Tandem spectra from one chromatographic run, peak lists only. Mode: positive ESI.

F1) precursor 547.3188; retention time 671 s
mz Height
95.0843 34
97.0642 89
99.0434 60
108.9979 26
109.1008 68
111.0802 34
113.0602 62
115.0740 38
121.1006 53
123.0410 100
123.0806 51
123.1164 84
133.0859 85
135.1163 31
137.0957 50
181.0858 40
195.0985 32
197.0788 45
207.0991 39
225.1897 37
247.2061 28
255.1183 63
295.2219 42
323.1456 38
349.7316 30
424.4584 33
459.3839 40
529.5028 100

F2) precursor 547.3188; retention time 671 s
mz Height
245.2018 3
267.2526 4
271.1876 3
275.2854 4
295.2361 4
329.3203 4
357.1666 4
361.1736 5
389.4216 3
403.2898 3
415.1842 4
417.2368 18
433.3842 4
443.3291 5
447.3596 6
459.3556 8
471.2940 3
474.4294 4
485.4783 6
487.1857 21
488.2229 8
489.3714 18
503.3969 8
511.3835 15
512.3179 10
528.6063 28
529.4685 100
530.3844 32

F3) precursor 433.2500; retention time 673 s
mz Height
247.2083 4
274.7026 6
289.2178 7
303.2119 5
305.2859 4
311.3038 5
312.3356 7
313.2859 19
318.9924 5
319.9654 4
321.0750 11
322.9848 8
329.2158 5
331.3054 4
333.2623 6
345.2599 10
356.1721 5
373.2899 23
375.2829 16
377.2962 6
382.2708 4
387.3942 9
389.3384 13
397.3156 10
398.3242 7
414.3539 6
415.3770 100
416.3064 78

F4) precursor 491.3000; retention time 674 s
mz Height
123.0311 6
247.1695 5
263.2336 5
321.0409 8
333.1867 7
361.2182 10
375.3093 6
377.1523 6
387.3277 7
389.2097 8
391.1990 16
401.3694 6
403.3264 20
417.3513 9
429.3902 10
431.2169 45
433.2364 23
434.2754 7
435.3389 7
445.3952 10
447.2720 19
455.4118 17
456.3187 12
459.2729 6
472.8055 50
473.4358 100
474.2953 38
482.8849 8

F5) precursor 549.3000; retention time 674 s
mz Height
95.0848 56
97.0641 88
99.0436 94
101.0596 43
109.1005 76
113.0598 79
115.0755 57
121.1013 51
123.0411 73
123.0798 100
133.0861 44
135.1163 62
137.0576 46
139.0755 52
169.0864 58
181.0848 43
193.0838 50
211.0935 46
237.1096 43
251.1233 44
305.1349 43
321.1251 40
347.1838 51
377.2308 53
419.1647 45
435.1981 49
530.5325 70
531.4959 57

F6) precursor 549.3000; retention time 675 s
mz Height
123.1343 5
277.2017 6
279.1899 5
311.3295 5
349.3126 6
363.2111 6
377.1354 5
391.2383 7
417.2961 5
419.2564 17
431.3237 5
435.3331 10
449.2595 8
461.3288 13
475.2730 7
487.5882 5
489.2845 37
490.4445 8
491.3300 18
503.5266 11
505.2927 7
513.3918 9
514.3022 6
530.6442 34
531.4241 100
532.3885 27
540.1778 13
541.0603 17

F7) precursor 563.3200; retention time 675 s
mz Height
95.0855 72
97.0642 95
99.0435 100
104.1061 56
111.1170 50
113.0588 73
115.0757 69
123.0420 61
123.0800 99
125.0595 45
137.9916 41
149.1312 49
151.1487 57
169.0856 64
179.0667 62
247.1354 54
265.8441 42
362.2878 78
362.7454 42
366.2227 51
377.6681 40
433.2333 44
480.4410 83
499.1700 42
544.4847 87
563.3189 76

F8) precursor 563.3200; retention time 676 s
mz Height
319.2062 7
349.1707 6
359.2469 8
361.2885 8
362.2368 11
363.2411 7
393.1508 7
405.2024 8
418.8648 7
433.3522 18
447.1713 6
463.2397 8
475.4136 13
487.3035 8
501.4411 7
502.8957 21
503.5815 20
505.2732 19
517.5004 12
519.3865 7
526.6891 10
527.4886 18
528.3480 11
544.5602 47
545.4238 100
546.4086 21
554.0815 6
554.9376 7

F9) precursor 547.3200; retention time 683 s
mz Height
267.1461 5
283.1794 4
329.2308 3
341.2518 6
357.2287 5
361.3129 4
373.3373 4
415.1209 5
417.2054 19
419.2855 4
431.3176 5
443.2701 5
447.3138 5
459.3667 8
471.2849 5
473.2973 6
485.4363 7
487.2228 28
488.3708 5
489.2858 11
501.4107 7
503.3487 8
511.4263 10
512.3423 8
528.4818 20
529.4280 100
530.3483 25
538.5263 5

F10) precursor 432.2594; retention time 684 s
mz Height
123.1302 5
127.1605 4
171.1926 4
207.1666 4
209.1721 4
277.1823 3
279.1331 4
289.2439 4
303.2011 5
311.3353 4
312.3304 7
313.3107 14
321.0818 8
323.0276 5
333.2334 4
345.2484 9
356.3606 5
371.2721 6
373.1082 14
375.3459 12
387.3456 6
389.3475 8
397.4593 12
398.3144 10
405.4511 4
414.4195 8
415.3395 100
416.3398 67

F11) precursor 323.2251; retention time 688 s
mz Height
123.0429 13
137.0692 7
165.2150 5
169.1557 3
175.1549 4
177.2256 4
179.0664 10
193.0857 10
195.2256 4
207.2559 5
209.0799 20
211.0905 3
221.1295 5
223.1582 11
235.1706 16
245.1373 4
249.1401 5
251.1328 4
261.2201 7
263.1404 40
265.1679 18
277.1859 19
279.1200 5
281.2441 7
287.2183 12
295.2151 4
305.2497 100
306.2755 4

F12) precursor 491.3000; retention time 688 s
mz Height
123.1659 5
279.2334 4
307.2984 5
317.3717 5
318.2891 7
319.2721 6
361.3220 8
375.2856 5
377.2453 10
387.2569 4
391.3428 8
402.8160 4
403.4283 15
405.3705 5
415.4424 5
417.2961 6
429.4482 9
430.5065 4
431.2967 31
433.2336 27
445.3893 9
447.2639 11
455.2802 15
456.3235 9
472.5767 17
473.4087 100
474.4088 29
482.8796 5

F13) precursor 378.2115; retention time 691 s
mz Height
85.1184 12
95.1096 14
97.0662 54
101.0836 31
111.1520 29
113.1280 40
115.0769 58
123.0440 46
125.0882 18
137.1109 11
139.1488 12
141.0673 37
142.1630 18
155.1457 12
157.0957 68
167.1815 14
170.9899 13
195.1552 13
248.0981 45
251.2888 12
289.0248 11
290.2604 20
318.3019 15
327.2238 15
343.2010 26
359.3298 28
360.3077 100
361.2872 79

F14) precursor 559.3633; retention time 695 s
mz Height
95.0851 4
109.1003 4
123.0412 12
123.0805 4
137.0573 6
139.0730 3
181.0837 11
183.0631 7
195.0987 12
197.0766 3
253.1394 3
255.1192 10
283.2620 3
311.1826 3
311.2934 3
313.1641 4
367.2087 4
417.3718 3
427.2313 4
447.1505 10
503.2125 100
523.4498 5
541.4617 14

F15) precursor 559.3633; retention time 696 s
mz Height
195.1597 6
255.0390 7
283.3073 10
297.0959 5
313.2383 8
325.0985 6
327.2296 6
353.2573 6
357.2747 6
369.2453 10
387.2453 5
427.3453 8
429.3513 19
443.4117 6
471.2368 9
483.4668 7
485.3813 8
497.3223 5
499.3212 19
501.4746 20
503.2944 75
515.3256 12
523.4567 20
524.3676 8
540.5577 14
541.4791 100
542.4122 28
550.2654 9

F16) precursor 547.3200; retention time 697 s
mz Height
123.1401 4
273.1333 4
335.3073 3
357.2937 4
387.3293 4
389.2621 3
401.1816 3
405.3165 3
417.3608 17
433.3781 4
447.3941 4
458.4565 3
459.4288 12
471.3110 8
485.4750 3
486.5732 3
487.3487 15
488.3962 4
489.3408 17
501.2275 10
502.2835 10
503.2958 8
511.3112 11
512.3428 9
528.5128 20
529.4813 100
530.4343 36
538.5559 7

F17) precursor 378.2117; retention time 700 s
mz Height
97.0696 36
99.0923 29
109.1301 10
111.1404 20
113.0487 30
115.0812 33
123.0210 19
137.0679 12
141.0984 30
142.1574 11
151.1634 6
157.1416 36
169.0420 7
171.2230 11
220.1782 5
231.1720 5
248.1683 26
275.2929 5
289.2560 8
318.2093 20
332.3739 11
333.7001 7
336.0538 6
342.0656 9
343.1910 12
359.4253 37
360.2874 100
361.1597 58

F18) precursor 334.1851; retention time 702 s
mz Height
99.1355 17
101.1223 35
109.1478 16
111.1334 10
113.0972 24
115.1212 24
123.0587 16
139.1211 6
141.1696 11
143.1006 6
149.0171 25
153.1959 8
157.1512 27
167.1516 15
169.1008 24
171.1839 33
181.1887 6
187.0620 9
204.1713 10
215.1577 16
257.2144 9
267.3099 6
271.2345 9
274.2845 10
288.1857 7
299.1544 25
316.2209 96
317.1812 100

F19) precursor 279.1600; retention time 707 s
mz Height
123.1324 8
139.0893 5
149.0194 26
151.1239 7
163.1737 4
165.1930 5
167.0282 67
169.1929 4
177.2088 4
181.0614 4
183.1496 3
191.1533 9
195.2273 3
201.2266 4
203.1046 5
205.1093 8
209.2455 4
219.2602 10
221.0643 15
223.1514 4
233.1284 14
235.1815 5
237.1445 8
243.1916 19
251.1775 3
261.1494 100
261.8936 6

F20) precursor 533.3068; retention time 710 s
mz Height
343.2046 7
345.2626 6
391.3752 6
399.3959 6
401.2896 8
402.2582 6
403.3081 27
405.3801 6
415.3352 5
417.3394 6
429.2294 6
433.2614 6
445.3437 15
456.4379 5
457.3585 8
459.0732 10
471.4218 8
473.2373 32
475.4105 21
487.4221 10
489.3697 10
497.4094 24
498.3430 11
514.5062 12
515.4562 100
516.3694 24
524.8405 41
525.5278 5

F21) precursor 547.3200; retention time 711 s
mz Height
233.2413 4
285.2082 4
287.2743 4
295.2779 8
303.2146 6
309.2616 5
341.1235 5
359.0519 4
361.1813 6
385.2665 4
405.3802 5
417.2356 19
459.4233 14
471.2844 7
473.3617 12
485.5908 5
487.1924 25
488.2490 5
489.4041 15
501.4268 8
503.3234 9
511.4802 6
512.3326 9
515.4006 4
528.5560 23
529.4709 100
530.3170 38
538.3478 6

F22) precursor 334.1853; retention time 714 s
mz Height
97.1153 19
101.0647 23
111.1300 9
113.1039 18
115.1191 22
125.1553 9
127.1465 8
131.0301 11
149.0433 18
155.1199 8
157.0671 24
167.0960 18
169.1972 18
171.1541 24
192.2388 5
193.2238 6
204.2361 14
215.2396 19
220.0956 5
257.1595 6
274.1250 13
288.2229 5
289.1948 6
292.2973 5
298.3376 7
299.2250 18
316.1776 65
317.1887 100

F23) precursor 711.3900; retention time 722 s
mz Height
323.3253 3
351.1616 3
395.2062 3
409.2313 4
423.2317 3
439.2717 3
467.3066 5
505.2222 3
523.3562 5
537.3154 3
565.1449 5
579.3239 3
580.5455 3
581.3926 7
593.4244 3
623.5013 3
635.6033 3
637.3983 5
651.5388 13
652.4828 5
653.4130 100
654.0508 3
667.3361 7
692.6688 4
693.5371 17
694.6174 8

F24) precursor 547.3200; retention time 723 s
mz Height
133.0717 4
245.2186 4
269.2676 4
289.3040 5
311.3254 4
319.2661 5
329.2977 4
375.3800 5
401.2563 4
415.2538 9
417.2881 18
443.3994 4
445.4267 5
459.3041 17
470.3289 6
471.2874 4
473.3906 5
485.4796 7
487.3268 18
489.2886 25
503.2744 6
511.7577 11
512.4057 8
515.4233 4
528.5220 21
529.4790 100
530.4693 47
538.5879 4

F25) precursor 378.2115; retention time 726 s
mz Height
95.1043 11
97.1312 34
99.1103 72
100.9960 28
109.1503 10
111.0962 26
113.0388 28
115.1324 50
123.0992 30
125.1106 12
127.1436 11
137.0775 12
141.0747 25
142.1235 9
157.1254 35
171.1469 9
195.1861 18
231.0992 12
248.1013 27
287.2569 8
290.2489 13
314.2449 11
318.3386 19
319.3533 10
343.3459 18
359.2843 27
360.2862 100
361.2112 87

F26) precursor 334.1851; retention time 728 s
mz Height
99.0851 20
101.1078 36
115.1334 21
131.0915 7
139.1698 9
141.1346 10
149.1114 15
153.1607 5
155.1966 11
157.1630 31
167.1064 20
169.1426 16
171.1638 36
183.1538 7
215.1633 12
234.2868 7
257.1909 7
271.3143 13
274.2521 14
283.1169 6
289.3534 6
291.3062 6
292.3347 6
299.2178 19
315.2909 7
316.2998 62
317.1966 100
326.0147 8

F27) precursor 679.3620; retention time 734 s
mz Height
230.2544 12
337.2291 33
357.2296 13
362.2050 19
363.2480 17
374.3304 20
377.2282 18
379.3850 11
403.2641 13
409.4417 15
417.1174 20
435.5006 17
449.2728 12
479.5495 17
489.3564 23
491.5325 16
492.4608 12
535.5648 17
548.8194 30
549.5912 14
561.5138 12
591.2722 15
619.7763 15
623.5829 21
633.5253 17
661.4913 100
662.5789 77
673.7220 26

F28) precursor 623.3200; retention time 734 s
mz Height
147.1167 11
148.1200 6
189.1635 4
239.0463 4
244.9971 11
279.1148 3
295.1087 5
296.1122 4
321.0282 4
322.0316 3
377.0907 10
378.0945 9
433.1534 60
434.1568 87
435.1593 12
510.1886 3
566.2504 4
623.3157 100

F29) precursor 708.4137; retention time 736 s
mz Height
311.3060 7
320.2978 6
326.3004 7
338.3258 7
362.4156 6
378.4553 12
407.1605 10
455.1689 8
477.5698 7
494.5114 7
518.4728 9
540.5845 7
577.3068 9
578.4709 16
587.1485 7
621.4449 100
622.6735 7
631.5495 7
648.4694 33
650.4177 14
659.7899 8
662.5029 9
663.5950 10
673.2060 13
680.4990 7
689.4515 26
690.5922 32
691.6229 31

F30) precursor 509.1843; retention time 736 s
mz Height
223.0914 13
279.1226 9
397.0823 5
453.1620 100

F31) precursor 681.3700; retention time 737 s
mz Height
237.1860 5
262.2397 31
321.1534 6
377.1701 5
379.2332 6
393.2078 7
421.3046 6
437.2473 14
451.2849 5
500.4867 42
501.5254 18
507.5044 5
518.6015 12
519.6742 6
551.4055 15
564.6978 6
567.4451 11
593.4783 7
607.4727 6
621.4194 59
622.3939 100
623.4948 8
625.4211 10
639.5058 7
645.5321 5
662.5554 7
663.5905 29
672.7857 16

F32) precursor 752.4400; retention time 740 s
mz Height
436.4242 24
450.4339 20
460.5052 18
479.5024 20
491.3828 17
506.6949 18
551.5449 18
564.5757 25
591.7064 29
606.5529 18
621.5636 54
622.5540 25
662.7598 19
664.6514 16
667.7523 17
689.4913 26
691.9623 49
692.6636 59
693.6141 24
694.5961 50
708.3808 44
709.2295 18
716.5778 35
717.7331 34
722.3841 17
733.7181 57
734.7213 100
735.5673 98

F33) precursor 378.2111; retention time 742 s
mz Height
85.0693 7
101.1292 25
111.1226 14
113.1439 31
114.0782 12
115.1254 32
121.0588 9
123.0639 25
137.1063 13
139.1801 7
141.0558 18
155.1652 10
157.0701 39
169.1213 6
171.1834 7
195.2131 7
221.1342 6
248.1582 32
289.2949 10
290.2696 6
318.3253 15
322.1204 15
334.1591 7
342.3654 7
343.2610 10
359.3277 31
360.2969 100
361.2083 55

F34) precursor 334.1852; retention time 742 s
mz Height
101.0765 22
113.1119 26
115.1078 12
121.0861 4
127.0567 7
131.0210 5
139.1479 5
141.1393 11
149.1305 13
157.0349 26
167.2124 17
169.1841 17
171.1205 23
182.2130 5
203.0844 7
215.1578 14
220.1845 5
241.1738 4
246.2593 9
257.1861 7
271.2498 9
274.2089 18
290.3293 7
298.3142 4
299.1927 27
306.1968 7
316.2756 70
317.1739 100

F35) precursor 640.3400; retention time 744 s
mz Height
283.2507 9
510.3641 6
566.4706 5
577.4222 3
580.5469 5
582.2330 9
584.4307 6
604.3812 3
605.5938 4
622.4328 23
623.5891 100

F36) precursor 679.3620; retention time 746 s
mz Height
347.3820 14
389.3014 21
393.2700 17
407.1826 13
433.3965 14
434.4585 12
437.2761 13
449.3785 16
451.3144 13
489.4739 19
533.5109 18
547.1620 12
549.4796 32
579.4213 15
591.5141 12
593.4489 13
603.5023 14
618.4235 14
619.4424 40
621.4891 27
623.4709 28
633.7114 15
635.5975 25
643.3765 12
649.4011 14
661.5203 100
662.6074 53
670.4650 31

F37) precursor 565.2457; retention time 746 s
mz Height
99.0436 3
104.1067 100
105.1098 4
123.0409 5
125.0003 4
133.0857 9
159.0801 7
184.0733 19
193.0400 4
213.1652 4
215.1425 20
223.0513 35
241.0607 3
243.1735 4
271.2053 31
279.1141 36
335.1769 12
377.0887 8
397.0598 8
453.1217 26
509.1846 51
565.2444 29

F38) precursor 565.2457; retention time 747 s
mz Height
215.0968 7
241.2440 4
271.1774 11
279.0934 6
335.1970 18
435.2317 4
453.1657 8
477.2809 4
505.3083 8
507.2305 6
509.2063 100
529.2336 3
546.6687 9
547.4053 35
548.3237 13

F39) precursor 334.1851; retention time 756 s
mz Height
99.1027 26
109.1500 12
115.1382 18
123.0887 9
125.1557 7
131.0685 7
137.1082 4
149.1702 20
157.1668 15
167.0869 13
169.1405 17
171.1991 25
182.2357 4
187.1581 8
189.1844 4
215.2169 20
243.1184 5
257.1384 4
267.2207 5
271.2478 4
274.1906 9
275.1603 4
276.1905 6
299.2311 19
306.3522 9
316.2282 60
317.1686 100
326.3646 4

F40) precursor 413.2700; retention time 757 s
mz Height
123.1209 5
171.0916 6
183.1994 4
189.1023 5
209.0918 6
223.1284 8
225.1046 5
237.1157 4
251.0730 5
253.1574 5
255.0782 6
267.0925 5
281.1526 8
283.1376 13
301.1633 100
311.2435 5
313.1450 25
325.2080 17
339.2344 5
353.3517 12
355.1595 5
367.3445 10
369.2535 4
377.2944 6
394.3786 12
395.3002 54
396.2893 10

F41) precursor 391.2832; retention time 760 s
mz Height
97.1289 12
99.1054 10
101.0099 5
109.1281 6
111.1393 5
113.0499 44
115.1347 10
127.0891 6
138.9949 5
141.1658 5
148.9795 100
150.0059 53
157.0574 9
167.0968 30
168.1310 12
195.1169 5
261.1330 10
262.1910 15
278.3387 6
279.1617 43
280.1672 81
329.2608 7
332.2390 7
334.2548 5
356.4075 5
357.1554 20
374.3398 56
375.1969 63

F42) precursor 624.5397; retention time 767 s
mz Height
133.0756 6
177.0782 7
221.0936 6
273.1737 10
283.1576 4
309.3082 3
327.1938 59
466.4528 3
467.3642 100
606.7577 7
607.5175 24

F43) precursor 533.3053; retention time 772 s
mz Height
197.1124 6
249.2836 6
255.1411 6
333.2029 6
343.2653 6
345.2452 8
359.3467 8
401.3554 6
403.2576 18
417.3898 6
419.3228 7
433.3076 5
445.4386 19
457.4625 7
459.4035 8
471.5380 5
473.3053 38
475.3166 17
487.4302 11
489.3784 12
497.5494 16
498.5145 11
501.4044 7
514.5886 12
515.4830 100
516.3821 28
521.8325 6
525.0181 49

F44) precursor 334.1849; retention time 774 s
mz Height
97.1224 25
99.0252 13
101.0898 21
109.1327 14
111.0290 14
113.0225 12
115.1151 15
123.0977 14
125.1147 8
131.0571 6
141.0114 10
149.1510 11
156.9355 19
169.1375 19
171.0746 16
189.1833 5
202.2126 5
204.1491 6
215.0272 10
257.1414 6
259.1665 5
271.2447 4
274.3122 5
290.1250 4
291.7307 4
299.2053 17
316.2906 72
317.2365 100

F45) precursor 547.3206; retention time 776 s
mz Height
211.1760 4
255.1728 4
269.2729 5
343.1918 4
345.2754 4
361.2950 5
373.2986 5
375.2710 5
377.4112 4
415.3404 7
417.2794 19
433.2982 5
445.4120 4
447.3478 5
459.4379 11
471.4206 3
473.4638 7
485.5881 7
487.3239 20
489.3130 12
501.3326 5
503.3048 6
511.3675 10
512.3386 11
528.5290 29
529.4341 100
530.3340 43
538.2250 5

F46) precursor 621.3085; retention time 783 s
mz Height
377.0745 4
509.2022 12
565.2582 100
591.3113 4

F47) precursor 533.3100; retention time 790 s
mz Height
253.1786 6
255.1304 5
289.1925 4
303.1812 5
343.1445 4
347.2034 7
359.2317 4
360.1592 4
389.3858 5
403.2227 16
417.3583 6
419.2637 4
433.3127 7
435.3927 5
445.2868 15
457.2415 5
459.3745 9
471.4338 6
473.1945 30
475.2849 12
487.3938 6
489.4409 7
497.3645 12
498.3094 12
515.2913 100
516.3311 34
522.2162 11
524.8045 34

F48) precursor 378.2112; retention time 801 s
mz Height
101.1302 26
111.1326 29
113.0641 38
115.0769 57
123.1290 30
124.0778 8
139.0358 11
141.0368 32
142.0609 13
155.1499 14
157.1564 38
159.1419 9
175.8196 8
195.2070 12
231.0630 15
248.1619 47
287.2708 9
290.3387 13
318.2049 36
320.2066 23
327.3044 11
332.2819 13
342.3511 22
343.2415 30
348.3887 10
360.2789 100
361.2946 88
369.3053 12

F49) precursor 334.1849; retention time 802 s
mz Height
99.0476 21
101.1089 28
109.1167 18
111.0519 13
113.1388 14
115.0396 19
121.1576 6
123.1196 12
125.1439 8
141.1512 11
149.0338 16
153.1419 8
167.0680 17
169.0973 17
171.1278 22
204.2206 6
206.2378 8
215.2241 7
243.1979 9
259.0903 6
274.3149 18
276.2510 6
288.1274 8
290.2164 6
292.3051 11
299.2578 29
316.2169 64
317.1871 100

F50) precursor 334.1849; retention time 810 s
mz Height
97.0965 25
99.1301 16
109.1420 14
111.1201 9
113.0732 21
115.0876 15
123.1453 11
131.0733 8
139.1400 14
141.1710 14
149.0886 17
157.1375 15
165.1147 8
167.1448 10
169.1526 27
171.2198 22
183.1414 7
204.2218 8
215.2177 9
241.2576 6
260.2284 10
274.2434 13
276.3363 6
288.2675 7
299.1880 13
306.2879 9
316.1531 71
317.2193 100

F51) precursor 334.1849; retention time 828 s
mz Height
97.0641 35
99.1175 27
101.0401 36
111.0629 13
113.0848 31
115.0764 30
123.1045 17
131.0045 8
139.0363 9
141.0730 19
149.1347 19
157.0962 26
165.1617 6
167.1490 13
169.0469 30
171.0421 22
183.1227 6
189.2387 7
204.2017 16
215.1840 18
257.0754 19
274.2793 10
276.1534 11
288.2180 8
298.2838 15
299.1986 17
316.2188 80
317.1099 100

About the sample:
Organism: Homo sapiens
MS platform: LTQ Velos ETD
Study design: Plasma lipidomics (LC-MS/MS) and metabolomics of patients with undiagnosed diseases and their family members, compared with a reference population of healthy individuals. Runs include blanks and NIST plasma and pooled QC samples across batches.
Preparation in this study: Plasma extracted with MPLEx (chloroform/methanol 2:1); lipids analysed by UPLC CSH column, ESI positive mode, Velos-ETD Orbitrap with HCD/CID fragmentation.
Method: LC-MS/MS lipidomics, positive mode
Material: blood plasma
Study: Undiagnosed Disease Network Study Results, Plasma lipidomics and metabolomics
